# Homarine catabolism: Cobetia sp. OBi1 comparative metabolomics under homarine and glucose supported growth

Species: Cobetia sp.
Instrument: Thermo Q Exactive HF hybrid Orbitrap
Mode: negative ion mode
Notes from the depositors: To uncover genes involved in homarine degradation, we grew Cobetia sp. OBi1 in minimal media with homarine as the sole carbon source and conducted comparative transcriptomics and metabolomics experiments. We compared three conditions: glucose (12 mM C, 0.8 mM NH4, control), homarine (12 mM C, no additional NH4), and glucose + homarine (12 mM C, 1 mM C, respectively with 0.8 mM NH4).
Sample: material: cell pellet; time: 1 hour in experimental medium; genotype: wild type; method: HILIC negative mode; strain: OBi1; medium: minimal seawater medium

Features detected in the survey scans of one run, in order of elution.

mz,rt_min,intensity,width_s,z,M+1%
76.987,8.47,4.1e4,10,-,-
129.018,8.47,3.5e4,5,-,-
84.027,8.47,3.4e4,54,-,-
84.019,8.47,3.0e4,11,-,-
176.904,8.49,2.5e5,23,-,-
61.115,8.49,1.1e5,16,-,-
140.872,8.49,7.5e4,26,-,-
65.997,8.49,5.7e4,26,-,-
67.029,8.49,4.2e4,21,-,-
95.984,8.49,3.6e4,14,-,-
103.014,8.49,3.0e4,20,-,-
114.935,8.50,2.1e5,12,-,-
230.952,8.50,1.5e5,35,-,-
61.001,8.52,2.3e5,19,-,-
214.081,8.53,1.6e5,14,-,-
232.950,8.53,1.6e5,23,-,-
268.976,8.53,8.1e4,22,-,-
132.899,8.53,7.3e4,89,-,-
243.062,8.53,6.6e4,17,-,-
266.979,8.53,5.1e4,18,-,-
329.153,8.53,3.2e4,18,-,-
194.905,8.55,1.0e5,54,-,-
114.894,8.55,6.3e4,18,-,-
273.101,8.55,5.4e4,14,-,-
270.974,8.55,4.7e4,18,-,-
61.004,8.55,3.7e4,14,-,-
177.040,8.55,3.3e4,22,-,-
120.056,8.57,1.9e5,5,-,-
131.035,8.57,1.8e5,8,-,-
133.051,8.57,1.5e5,5,-,-
157.051,8.57,1.5e5,6,-,-
130.040,8.57,1.3e5,5,-,-
118.040,8.57,1.3e5,4,-,-
148.051,8.57,1.2e5,5,-,-
121.051,8.57,1.2e5,8,-,-
186.078,8.57,1.1e5,8,-,-
171.066,8.57,1.1e5,5,-,-
159.066,8.57,9.4e4,19,-,-
90.009,8.57,9.3e4,5,-,-
147.067,8.57,8.7e4,11,-,-
74.961,8.57,7.8e4,40,-,-
189.077,8.57,7.3e4,27,-,-
108.019,8.57,7.2e4,21,-,-
198.078,8.57,7.0e4,4,-,-
175.062,8.57,6.9e4,9,-,-
162.067,8.57,6.6e4,5,-,-
173.082,8.57,5.7e4,14,-,-
146.071,8.57,5.3e4,7,-,-
177.077,8.57,5.2e4,12,-,-
187.061,8.57,4.3e4,21,-,-
121.040,8.57,3.8e4,18,-,-
313.004,8.58,4.5e4,11,-,-
227.125,8.58,4.2e4,36,-,-
93.019,8.58,4.1e4,6,-,-
315.003,8.58,4.0e4,7,-,-
162.041,8.58,3.0e4,7,-,-
187.002,8.60,8.7e4,15,-,-
164.035,8.60,4.8e4,18,-,-
152.022,8.60,4.7e4,12,-,-
188.999,8.60,3.1e4,12,-,-
134.046,8.60,3.0e4,15,-,-
173.828,8.62,8.8e4,29,-,-
161.045,8.62,6.0e4,25,-,-
116.892,8.62,4.9e4,25,-,-
156.043,8.62,4.1e4,14,-,-
261.984,8.62,3.1e4,5,-,-
242.103,8.64,5.3e4,23,-,-
328.169,8.65,5.5e4,27,-,-
172.948,8.65,5.0e4,22,-,-
227.023,8.65,4.6e4,28,-,-
473.283,8.65,3.4e4,15,-,-
269.055,8.67,1.9e5,11,-,-
258.056,8.67,1.5e5,18,-,-
271.052,8.67,6.1e4,13,-,-
174.946,8.67,5.8e4,25,-,-
390.886,8.67,5.3e4,35,-,-
218.103,8.67,4.6e4,13,-,-
142.050,8.67,3.0e4,61,-,-
216.087,8.68,7.2e4,10,-,-
76.958,8.68,3.9e4,50,-,-
143.045,8.68,3.7e4,17,-,-
171.138,8.68,3.6e4,32,-,-
147.029,8.68,3.1e4,9,-,-
233.078,8.68,3.1e4,7,-,-
114.935,8.70,2.0e5,11,-,-
225.026,8.70,1.4e5,32,-,-
223.029,8.70,1.3e5,32,-,-
128.071,8.70,9.2e4,16,-,-
155.910,8.70,4.0e4,14,-,-
188.092,8.72,1.1e5,22,-,-
235.953,8.72,4.9e4,22,-,-
247.061,8.72,4.3e4,48,-,-
206.163,8.72,3.0e4,10,-,-
211.931,8.74,1.2e5,38,1,21
157.907,8.74,3.8e4,15,-,-
121.040,8.74,3.1e4,6,-,-
96.921,8.75,1.1e5,18,-,-
163.062,8.75,1.1e5,8,-,-
84.019,8.75,4.9e4,8,-,-
335.902,8.77,3.8e4,15,-,-
